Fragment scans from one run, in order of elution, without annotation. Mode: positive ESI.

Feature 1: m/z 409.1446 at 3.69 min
MZ|INTENSITY
185.0962|141
199.1115|137
211.1116|151
215.1069|186
225.0916|152
227.1067|171
229.1228|161
239.1074|173
241.1225|142
243.1015|198
253.1230|152
257.1173|224
267.1026|141
271.0968|213
271.1329|223
285.1123|225
285.1484|140
299.1280|197
303.1237|179
313.1074|195
313.1438|163
317.1395|166
327.1225|146
327.1596|156
331.1184|231
331.1558|135
345.1339|254
349.1306|190
359.1101|153
363.1454|213
373.1238|159
373.1673|173
377.1236|198
391.1339|274
391.1897|153
409.1489|1000

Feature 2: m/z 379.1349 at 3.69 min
MZ|INTENSITY
171.1164|157
183.1170|141
185.0962|165
187.1116|147
197.0956|135
199.1122|189
211.1124|142
213.0910|179
213.1270|133
215.1074|129
227.1069|227
241.0859|130
241.1230|173
255.1016|210
255.1381|176
259.0970|141
269.1172|146
269.1541|133
273.1132|192
273.1440|136
283.1333|146
287.1284|221
297.1488|173
301.1076|236
301.1443|212
315.1232|268
315.1591|228
319.1196|167
333.1335|243
333.1718|146
343.1544|230
347.1203|131
347.1595|171
361.1297|254
361.1672|310
379.1382|1000

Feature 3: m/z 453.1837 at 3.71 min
MZ|INTENSITY
109.0647|397
119.0857|353
211.1116|366
213.0923|351
215.1064|372
227.1075|493
229.1225|352
241.1221|445
253.1231|434
255.1022|442
255.1369|359
265.1234|395
267.1378|348
269.1174|493
283.1329|433
285.1124|428
287.1277|382
297.1123|590
301.1080|371
311.1277|542
315.1236|506
325.1435|347
329.1025|413
329.1390|518
343.1178|356
343.1549|527
357.1339|643
361.1276|382
371.1470|455
375.1467|533
389.1635|541
403.1453|486
417.1537|431
421.1602|515
435.1718|500
453.1897|1000

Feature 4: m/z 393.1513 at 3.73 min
MZ|INTENSITY
157.1013|165
159.0804|152
171.1168|161
173.0963|166
183.1172|142
185.0959|139
197.1328|153
199.1118|181
201.0909|174
213.0912|222
213.1267|186
225.1273|174
227.1070|257
241.0863|148
241.1223|251
255.1017|227
255.1387|173
269.1174|349
273.1132|183
283.1333|234
287.1287|287
297.1120|209
297.1487|142
301.1086|170
301.1440|234
311.1281|198
315.1240|276
329.1393|357
329.1758|158
333.1362|192
347.1501|316
357.1333|233
357.1713|143
361.1345|231
375.1458|438
393.1563|1000

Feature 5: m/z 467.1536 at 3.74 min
MZ|INTENSITY
83.0489|98
95.0492|128
109.0642|97
173.0948|97
175.0745|104
201.0905|112
213.0914|137
227.1074|122
239.1052|103
241.1228|125
255.1018|153
257.1156|107
269.1149|100
285.1109|133
299.1258|97
311.1253|144
315.1213|100
325.1046|128
325.1413|182
329.0993|108
329.1367|134
343.1150|152
343.1529|122
353.1360|133
357.1342|116
371.1092|195
371.1540|126
389.1164|121
389.1592|117
403.1342|178
417.1643|107
431.1675|114
435.1221|138
449.1309|157
449.1846|97
467.1483|1000

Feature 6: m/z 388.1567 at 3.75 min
MZ|INTENSITY
177.0910|159
189.0912|179
201.0910|172
205.0862|200
205.1222|155
215.0705|157
215.1062|148
219.1015|233
221.1172|217
229.1222|193
233.0809|239
247.0966|463
247.1330|199
249.1129|162
261.1120|199
265.1075|380
275.0912|338
275.1276|228
279.1228|264
289.1436|188
293.1021|479
293.1382|316
303.1225|180
307.1176|496
307.1543|268
311.1124|289
317.1387|162
321.0968|395
321.1335|216
325.1281|471
335.1116|288
335.1494|400
339.1076|261
353.1230|1000
353.1600|356
371.1292|297

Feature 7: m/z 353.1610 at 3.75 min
MZ|INTENSITY
145.1011|379
157.1012|394
159.0803|441
159.1168|387
173.0961|555
187.0754|372
187.1117|592
189.0908|423
201.0911|583
201.1274|414
203.1067|528
205.0854|394
211.1118|379
215.1068|580
219.1006|387
229.0862|479
229.1221|769
233.1165|424
243.1017|412
243.1383|511
247.0950|426
247.1327|751
257.1168|608
261.1111|438
271.1328|522
275.0920|429
275.1283|672
289.1078|455
289.1438|1000
293.1030|376
307.1181|443
307.1545|624
317.1388|812
335.1119|529
335.1499|893
353.1624|838

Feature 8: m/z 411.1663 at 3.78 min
MZ|INTENSITY
157.1014|520
159.0803|505
173.0961|549
185.0961|576
199.1120|561
201.0907|514
203.1068|527
215.1066|617
227.1072|736
229.1219|521
231.1018|513
241.1229|669
243.1021|481
245.1174|674
255.1018|721
259.0961|566
259.1339|614
269.1174|817
273.1125|668
287.0916|470
287.1275|1000
297.1120|617
301.1075|608
301.1434|624
305.1385|540
315.1227|965
319.1194|579
329.1386|544
333.1343|816
343.1181|473
347.1494|751
361.1289|702
375.1442|701
379.1421|619
393.1563|887
394.1520|581

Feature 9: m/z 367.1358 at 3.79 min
MZ|INTENSITY
145.1010|343
157.1012|386
171.1169|377
173.0959|344
187.1118|324
189.0910|286
199.1120|283
201.0908|350
203.1067|338
215.1070|486
217.1224|313
219.1016|291
229.0859|398
229.1223|401
243.1017|564
243.1383|362
245.1163|309
247.0958|286
257.1167|413
261.1126|462
271.0967|401
271.1326|323
275.1282|411
285.1485|404
289.1076|635
289.1433|387
303.1230|571
303.1592|491
307.1188|332
321.1333|434
331.1175|333
331.1544|431
335.1123|299
349.1287|486
349.1666|458
367.1385|1000

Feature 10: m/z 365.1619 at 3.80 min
MZ|INTENSITY
145.1013|232
157.1012|271
171.1169|333
173.0959|279
185.0959|227
187.1116|220
189.0913|207
199.1116|325
201.0910|225
213.0912|309
213.1272|301
215.1066|279
217.0863|232
217.1222|256
227.1065|411
231.1009|237
231.1376|227
241.1226|386
245.1174|293
255.1011|222
255.1383|291
259.1333|372
269.1173|312
273.1131|258
273.1487|321
283.1332|271
287.1282|396
301.1075|298
301.1437|536
305.1405|300
319.1175|271
319.1546|478
329.1388|447
333.1404|275
347.1498|729
365.1623|1000

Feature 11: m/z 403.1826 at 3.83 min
MZ|INTENSITY
107.0855|128
109.0648|162
123.0805|161
135.0806|139
153.0549|136
157.1010|136
159.0806|131
175.0756|155
191.1072|131
193.0859|129
201.0909|149
205.0860|170
209.1330|139
211.1122|143
219.1013|138
239.1072|133
241.1231|135
247.0965|128
269.1181|152
279.0866|172
290.1102|133
297.1482|210
308.1209|208
311.1280|135
325.1432|153
339.1614|219
340.1469|204
343.1189|129
343.1538|130
350.1305|161
357.1720|158
368.1416|249
371.1593|149
385.1195|201
385.1695|350
403.1789|1000

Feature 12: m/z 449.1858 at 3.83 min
MZ|INTENSITY
95.0494|411
105.0700|455
173.0963|420
175.0753|457
187.0755|389
201.0902|468
223.1120|393
239.1075|410
241.1230|460
253.1226|401
255.1014|421
265.1246|567
269.1174|549
281.1187|385
281.1537|389
283.1331|547
293.1168|416
297.1113|407
297.1483|432
307.1320|402
311.1281|558
325.1437|772
339.1246|470
339.1592|438
343.1554|521
353.1383|564
367.1543|527
371.1519|752
385.1667|749
389.1246|418
399.1489|641
403.1791|455
413.1601|449
417.1651|785
431.1286|445
431.1775|1000

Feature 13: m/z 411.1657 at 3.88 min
MZ|INTENSITY
157.1010|470
173.0961|476
185.0959|492
187.1116|474
199.1115|638
203.1061|523
213.0914|543
215.1066|487
217.0864|545
217.1223|491
227.1068|905
229.1220|636
231.1016|491
241.1221|615
245.1172|663
255.1020|709
259.0952|533
259.1335|471
269.1174|785
271.1328|473
273.1122|848
287.1280|986
297.1120|521
301.1075|682
301.1435|673
305.1386|551
315.1228|1000
319.1180|506
329.1383|668
333.1341|910
347.1493|749
351.1459|488
361.1293|689
365.1593|604
375.1433|693
393.1532|708

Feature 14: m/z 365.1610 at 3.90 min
MZ|INTENSITY
119.0855|229
157.1011|367
171.1168|345
173.0955|272
185.0962|335
187.1116|275
199.1118|364
201.0908|225
203.1062|283
213.0915|298
213.1268|367
227.1065|397
229.1214|263
231.1014|327
241.0856|235
241.1223|567
245.1158|334
255.1380|327
259.0960|270
259.1332|476
269.1172|390
273.1132|382
273.1487|349
283.1331|373
287.1283|509
301.1080|225
301.1436|727
305.1020|242
305.1396|400
315.1245|291
319.1543|476
329.1389|457
333.1383|308
347.1122|302
347.1500|751
365.1627|1000

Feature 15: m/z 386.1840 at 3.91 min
MZ|INTENSITY
157.1012|142
173.0958|149
187.1124|140
189.0915|150
190.1588|357
203.1064|215
213.0922|134
217.1218|181
219.1017|150
227.1073|158
229.1216|141
231.1012|226
245.1170|341
249.1122|161
259.0972|156
259.1326|247
263.1276|224
273.1118|377
277.1105|197
277.1407|218
287.1274|200
291.0860|159
291.1224|565
301.1067|175
305.1380|481
305.1740|152
309.1329|294
319.1174|373
323.1124|170
323.1484|485
333.1326|479
333.1699|161
337.1277|369
351.1435|1000
351.1803|179
369.1537|609

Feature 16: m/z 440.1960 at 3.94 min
MZ|INTENSITY
199.1110|188
215.1070|227
227.1078|256
253.1229|181
255.1011|196
255.1379|219
257.1174|226
267.1377|178
271.1332|253
281.1172|212
285.1121|299
287.1274|177
299.1279|520
301.1436|191
313.1064|192
313.1433|261
317.1388|223
327.1228|472
327.1592|198
331.1547|198
341.1390|221
345.1335|525
355.1182|180
359.1488|500
359.1863|177
362.1226|197
363.1432|264
373.1284|399
377.1599|487
387.1411|458
387.1884|207
391.1392|462
405.1534|1000
408.1733|246
422.1868|182
423.1643|583

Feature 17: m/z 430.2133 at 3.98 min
MZ|INTENSITY
203.1065|404
219.1013|363
229.0861|343
229.1223|432
231.1012|354
243.1015|362
245.1177|341
247.0968|506
257.1175|494
261.1124|398
271.1320|400
275.1279|510
289.1071|512
289.1436|503
303.1231|509
307.1176|436
317.1016|577
317.1388|795
321.1328|433
331.1543|430
335.1122|878
335.1497|754
345.1334|505
349.1279|597
349.1648|481
353.1188|382
363.1069|479
363.1452|575
367.1352|605
367.1805|433
377.1211|435
377.1601|887
381.1134|542
395.1329|1000
395.1710|841
413.1349|388

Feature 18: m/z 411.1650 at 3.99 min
MZ|INTENSITY
157.1009|422
159.0804|463
173.0961|476
187.1118|420
199.1109|493
203.1069|420
213.0911|661
215.1070|475
227.1072|846
229.1216|427
231.1017|607
241.1226|553
245.1172|623
255.1017|600
259.1332|490
269.1173|631
273.1124|840
283.1283|426
287.1278|744
291.1228|447
297.1122|449
301.1073|584
301.1435|523
305.1387|475
315.1227|902
315.1593|427
319.1176|509
333.1339|1000
343.1178|491
347.1496|733
351.1437|419
361.1283|611
365.1602|570
375.1421|597
379.1402|462
393.1531|654

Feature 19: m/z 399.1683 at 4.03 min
MZ|INTENSITY
109.0650|432
159.0803|492
163.0756|433
171.1168|505
173.0964|686
175.0760|492
177.0910|439
189.0914|503
191.0701|423
201.0906|664
203.1068|488
205.0858|477
215.1071|888
217.1230|437
219.1007|557
229.0863|441
229.1228|645
233.1166|545
243.1021|710
247.0954|468
257.1167|636
261.1122|823
271.0965|426
275.1278|630
285.1123|502
289.1070|682
289.1437|454
303.1227|1000
307.1192|429
317.1393|463
321.1333|677
335.1496|488
336.1501|436
349.1282|618
364.1460|649
382.1548|516

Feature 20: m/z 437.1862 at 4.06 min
MZ|INTENSITY
109.0647|249
119.0857|249
185.0961|242
197.0962|268
201.0908|265
211.1115|289
213.0918|244
225.0922|265
225.1266|237
227.1072|297
239.1080|324
253.1226|430
255.1379|250
257.1158|276
267.1384|307
271.0972|334
271.1329|323
281.1170|423
285.1127|312
285.1486|319
295.1333|371
299.1281|394
313.1435|486
317.1388|278
327.1233|319
327.1602|253
341.1387|537
345.1342|269
359.1116|242
359.1494|541
373.1676|337
387.1459|383
401.1578|364
405.1610|319
419.1724|600
437.1867|1000

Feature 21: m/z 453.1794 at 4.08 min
MZ|INTENSITY
109.0649|184
159.0811|180
185.0964|156
201.0904|180
211.1118|158
213.0916|184
215.1064|171
227.1068|236
229.1223|178
231.1008|178
241.1222|203
245.1175|173
255.1017|202
269.1176|283
273.1136|182
283.1329|210
287.1282|258
297.1121|271
297.1482|168
299.1277|171
301.1074|182
311.1273|318
315.1235|266
329.1391|287
339.1222|180
343.1176|209
347.1512|200
357.1330|293
361.1259|188
375.1441|355
389.1611|260
403.1343|230
417.1457|167
421.1525|226
435.1620|220
453.1832|1000

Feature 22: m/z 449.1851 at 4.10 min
MZ|INTENSITY
157.1015|397
159.0809|415
197.0963|486
199.1114|425
211.1124|505
223.1133|517
225.1275|382
227.1064|504
237.1280|460
241.1225|383
251.1431|417
253.1239|516
265.1237|481
269.1177|512
269.1537|383
279.1381|389
283.1332|634
297.1126|419
297.1483|666
307.1333|531
311.1273|649
311.1645|390
325.1060|378
325.1438|781
339.1240|469
339.1599|426
343.1170|388
343.1537|635
353.1380|594
357.1363|384
371.1495|805
385.1643|423
403.1789|526
413.1546|512
417.1602|737
431.1693|1000

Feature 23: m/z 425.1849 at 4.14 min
MZ|INTENSITY
157.1008|531
171.1160|468
173.0961|573
199.1117|568
201.0910|497
213.0914|614
215.1074|600
225.1277|488
227.1071|677
229.1221|559
231.1015|503
241.0860|478
241.1230|836
255.1019|569
255.1379|541
257.1172|500
259.1331|523
269.1172|850
273.1124|658
283.1330|598
287.1277|969
297.1120|559
301.1076|545
301.1434|906
311.1272|512
315.1228|700
329.1385|1000
333.1339|538
343.1540|544
347.1496|899
361.1288|469
361.1656|812
375.1457|890
389.1588|474
407.1729|626
425.1890|649

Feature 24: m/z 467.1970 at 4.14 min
MZ|INTENSITY
95.0491|351
109.0648|430
161.0961|340
177.0913|320
201.0907|350
211.1129|393
215.1068|374
223.1125|331
227.1076|398
241.0859|334
243.1027|342
255.1011|473
257.1168|342
265.1221|324
269.1174|413
283.0969|370
283.1328|508
297.1120|351
297.1492|336
301.1438|381
311.1277|580
315.1223|372
325.1438|495
329.1393|399
339.1227|379
343.1544|450
353.1392|376
357.1325|524
371.1491|650
375.1442|361
389.1631|438
399.1432|454
417.1586|469
435.1757|397
449.1862|475
467.2007|1000

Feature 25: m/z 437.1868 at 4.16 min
MZ|INTENSITY
185.0953|445
197.0965|481
201.0908|465
211.1121|550
225.1277|535
227.1070|548
229.1223|464
239.1082|665
241.1228|478
243.1013|447
253.1227|721
257.1165|486
267.1055|483
267.1380|466
271.1332|473
281.1169|533
285.1121|630
285.1482|496
295.1334|700
299.1278|724
313.1437|1000
317.1394|497
327.1260|492
327.1587|519
331.1556|478
341.1392|912
345.1351|539
355.1539|539
359.1498|880
373.1666|626
377.1619|634
387.1446|646
391.1776|462
401.1561|514
405.1626|611
419.1716|908

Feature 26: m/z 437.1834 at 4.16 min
MZ|INTENSITY
119.0851|208
159.0804|205
173.0954|216
211.1116|314
215.1070|201
225.1271|226
227.1065|232
239.1068|286
241.1234|220
253.1226|343
257.1176|207
267.1378|245
271.1329|302
281.1173|261
285.1123|255
295.1328|267
299.1277|380
313.1072|289
313.1436|381
317.1395|235
323.1277|225
327.1230|259
331.1541|221
341.1379|403
345.1333|227
355.1538|265
359.1492|413
369.1327|202
373.1665|344
377.1632|238
387.1449|296
391.1785|223
401.1573|229
405.1611|276
419.1727|373
437.1849|1000

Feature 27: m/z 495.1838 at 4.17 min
MZ|INTENSITY
83.0492|95
105.0699|86
107.0855|107
109.0649|92
119.0856|87
159.0808|90
173.0961|95
175.0748|93
177.0909|100
181.0861|85
185.0960|86
189.0908|103
203.0699|92
213.0909|91
215.1059|99
227.1068|108
229.1223|87
255.1018|91
257.1174|91
265.1218|98
269.1174|123
271.1331|87
281.1176|87
283.0968|89
297.1115|89
311.1271|100
325.1435|85
339.1231|103
339.1590|98
353.1390|96
371.1487|106
399.1408|95
417.1549|95
463.1626|85
477.1686|142
495.1853|1000

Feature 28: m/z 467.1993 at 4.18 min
MZ|INTENSITY
95.0492|312
109.0646|371
173.0961|324
175.0752|325
177.0906|344
185.0960|352
213.0910|311
215.1064|326
223.1139|321
227.1069|388
237.1288|347
255.1023|386
255.1379|308
257.1175|309
265.1248|328
269.1178|456
269.1531|378
283.0968|359
283.1327|335
287.1273|342
297.1122|419
301.1436|391
311.1277|529
315.1235|306
325.1439|493
329.1384|494
343.1538|493
353.1378|408
371.1490|562
389.1615|694
399.1435|314
403.1792|380
431.1665|377
435.1736|498
449.1832|346
467.2000|1000

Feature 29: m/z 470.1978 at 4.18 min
MZ|INTENSITY
109.0646|295
187.1112|293
201.0907|285
227.1071|326
231.1020|294
255.1019|328
259.0966|296
269.1168|483
271.1343|308
283.1327|344
287.1284|328
297.1124|443
301.1438|370
311.1274|436
315.1227|394
325.1108|312
329.1385|579
333.1319|321
339.1244|323
343.1171|392
343.1548|320
357.1326|707
357.1712|295
361.1262|507
361.1655|286
375.1440|833
385.1227|291
389.1602|659
393.1531|327
403.1372|746
407.1697|696
417.1493|650
421.1494|722
435.1592|1000
435.2102|286
453.1739|442

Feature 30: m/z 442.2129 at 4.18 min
MZ|INTENSITY
227.1068|325
241.1226|293
243.1012|293
245.1181|298
255.1012|299
259.1332|305
269.1173|400
273.1123|344
283.1329|309
287.1280|462
297.1120|315
301.1070|306
301.1436|564
311.1271|337
315.1230|448
315.1599|280
319.1175|339
329.1386|653
333.1336|425
343.1542|317
347.1117|419
347.1493|812
357.1333|379
361.1267|297
361.1651|544
365.1616|386
375.1452|702
379.1319|341
379.1801|457
389.1592|617
393.1093|389
393.1598|522
407.1308|416
407.1743|1000
425.1403|278
425.1905|451

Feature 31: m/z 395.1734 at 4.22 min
MZ|INTENSITY
157.1011|302
171.1169|321
183.1167|346
189.0910|302
197.0967|297
197.1325|310
199.1116|325
201.0909|388
211.1125|426
215.1068|494
225.1271|379
229.1224|645
243.1014|410
243.1383|537
253.1228|353
257.1176|584
271.1331|733
275.1282|321
285.1123|391
285.1485|380
289.1073|298
289.1438|473
299.1278|711
303.1226|355
303.1593|297
313.1433|352
317.1019|294
317.1387|918
331.1541|661
335.1501|349
345.1332|484
349.1647|363
359.1489|577
363.1459|423
377.1594|811
395.1707|1000

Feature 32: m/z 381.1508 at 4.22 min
MZ|INTENSITY
171.1170|381
173.0960|326
187.1115|335
199.1118|303
201.0909|345
203.1064|296
211.1119|268
213.1277|276
215.1066|475
217.1219|314
229.1221|470
243.1017|473
243.1381|362
257.1175|539
257.1533|308
261.1122|444
271.1329|342
275.1280|458
285.1120|508
285.1485|330
289.1080|267
289.1436|290
299.1643|297
303.1228|727
303.1595|289
317.1385|447
317.1747|314
321.1333|325
331.1182|376
335.1487|390
345.1326|308
345.1700|320
349.1330|575
363.1432|502
363.1811|377
381.1541|1000

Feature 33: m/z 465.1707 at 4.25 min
MZ|INTENSITY
95.0491|82
105.0699|95
109.0652|89
119.0857|102
161.0957|97
173.0954|90
177.0914|82
185.0961|81
225.1272|75
227.1074|103
253.1224|98
255.1386|83
267.1014|75
267.1375|91
271.1323|96
281.1171|130
283.1322|102
295.1328|115
299.1277|111
309.1117|95
309.1487|87
323.1269|80
323.1644|89
327.1225|88
337.1425|81
341.1393|102
355.1539|78
359.1491|88
369.1299|89
369.1706|88
387.1412|117
401.1972|84
415.1405|84
433.1494|111
447.1564|120
465.1743|1000

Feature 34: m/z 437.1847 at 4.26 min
MZ|INTENSITY
173.0957|446
187.1115|450
201.0913|424
211.1116|553
215.1064|432
225.0923|414
225.1279|456
227.1071|428
229.1224|466
239.1086|494
241.1229|462
243.1015|445
253.1224|523
257.1165|556
267.1035|503
267.1381|633
271.1329|681
281.1171|583
285.1123|481
285.1485|625
295.1331|619
299.1278|751
313.1438|846
317.1388|467
327.1224|509
331.1539|523
341.1386|957
345.1337|530
359.1490|1000
369.1332|416
373.1649|567
377.1619|437
387.1437|599
401.1560|587
405.1599|650
419.1686|905

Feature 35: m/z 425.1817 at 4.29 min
MZ|INTENSITY
157.1012|521
161.0960|496
173.0957|493
187.1120|497
189.0909|519
199.1116|585
213.0924|575
215.1068|660
227.1075|873
229.1220|540
231.1020|722
241.1220|870
245.1169|572
255.1382|552
257.1166|506
259.1323|571
269.1173|768
273.1124|659
283.1328|854
287.0916|529
287.1280|953
301.1075|660
301.1438|860
311.1272|594
315.1228|748
319.1528|496
329.1384|951
333.1334|571
347.1493|1000
357.1337|567
361.1647|666
375.1440|835
393.1581|621
407.1674|662
408.1695|613
425.1863|956

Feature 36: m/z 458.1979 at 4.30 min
MZ|INTENSITY
201.0918|317
231.1021|295
243.1021|364
245.1158|308
257.1174|504
261.1124|281
271.1014|342
271.1305|374
275.0934|329
285.1122|535
289.1070|395
289.1439|329
299.1280|381
303.1229|608
313.1068|365
317.1016|308
317.1385|675
321.1334|345
327.1226|321
331.1174|548
331.1545|345
335.1488|428
345.1334|741
349.1280|431
359.1488|311
363.1441|1000
373.1239|394
373.1696|323
377.1605|591
381.1564|397
391.1373|882
395.1716|520
405.1493|493
409.1495|728
423.1628|864
441.1790|306

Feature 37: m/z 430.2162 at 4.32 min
MZ|INTENSITY
205.0863|383
215.1073|332
229.1224|374
233.1181|339
247.0953|327
257.1176|474
261.1125|321
271.1332|311
275.1279|499
285.1124|366
289.1073|369
289.1435|525
293.1385|369
299.1280|351
303.1227|617
307.1175|435
307.1542|340
317.1387|698
321.1334|382
335.1117|507
335.1489|1000
345.1339|420
349.1276|325
349.1647|425
353.1594|525
363.1061|309
363.1441|643
367.1324|312
367.1783|430
377.1591|574
381.1111|337
381.1583|630
389.1584|342
395.1317|430
395.1741|727
413.1893|420

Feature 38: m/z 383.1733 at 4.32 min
MZ|INTENSITY
157.1010|483
159.0806|405
171.1164|480
173.0960|479
175.0758|390
175.1117|402
177.0911|415
185.0964|398
187.1120|492
189.0910|519
199.1117|531
201.0908|428
203.1063|558
217.1219|640
227.1068|472
231.1020|565
231.1379|450
241.1221|605
245.0805|439
245.1171|725
259.1329|910
263.1267|421
269.1177|436
273.1121|570
273.1470|406
277.1429|425
287.1280|984
291.1226|492
301.1434|438
305.1385|1000
315.1227|447
319.1537|625
333.1332|745
347.1487|453
351.1423|408
365.1592|658

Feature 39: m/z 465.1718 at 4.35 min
MZ|INTENSITY
109.0648|89
119.0855|75
123.0803|84
135.0803|81
167.0706|69
201.0918|70
203.1071|67
227.1070|80
239.1082|71
253.1235|75
267.1385|96
281.1178|102
281.1542|76
295.1340|80
299.1295|90
309.1177|73
309.1461|76
313.1447|85
323.1658|100
327.1243|103
327.1599|78
337.1448|70
341.1393|119
345.1346|70
355.1191|68
355.1597|74
369.1301|89
369.1714|101
387.1383|107
387.1878|88
401.1618|70
405.1491|85
429.1936|76
433.1428|92
447.1544|86
465.1751|1000

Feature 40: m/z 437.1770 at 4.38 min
MZ|INTENSITY
157.1014|500
171.1168|530
199.1117|524
201.0908|478
211.1120|720
215.1068|562
225.1279|560
229.1219|549
239.1066|623
241.1225|559
243.1003|492
253.1231|710
257.1170|617
267.1031|491
267.1377|617
271.1328|588
281.1172|593
285.1122|585
285.1486|649
295.1324|491
299.1278|999
313.1432|1000
327.1222|588
327.1595|506
331.1540|683
341.1380|884
345.1338|640
355.1532|537
359.1494|957
373.1653|633
377.1609|513
387.1422|598
391.1752|501
401.1531|490
405.1573|608
419.1665|826

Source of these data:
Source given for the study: environmental samples
Mass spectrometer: Q Exactive
Method: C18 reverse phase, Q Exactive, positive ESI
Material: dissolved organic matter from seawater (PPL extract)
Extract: solid phase extraction (PPL), methanol
Study: Lab ETNP 2017 and 2018
Accession: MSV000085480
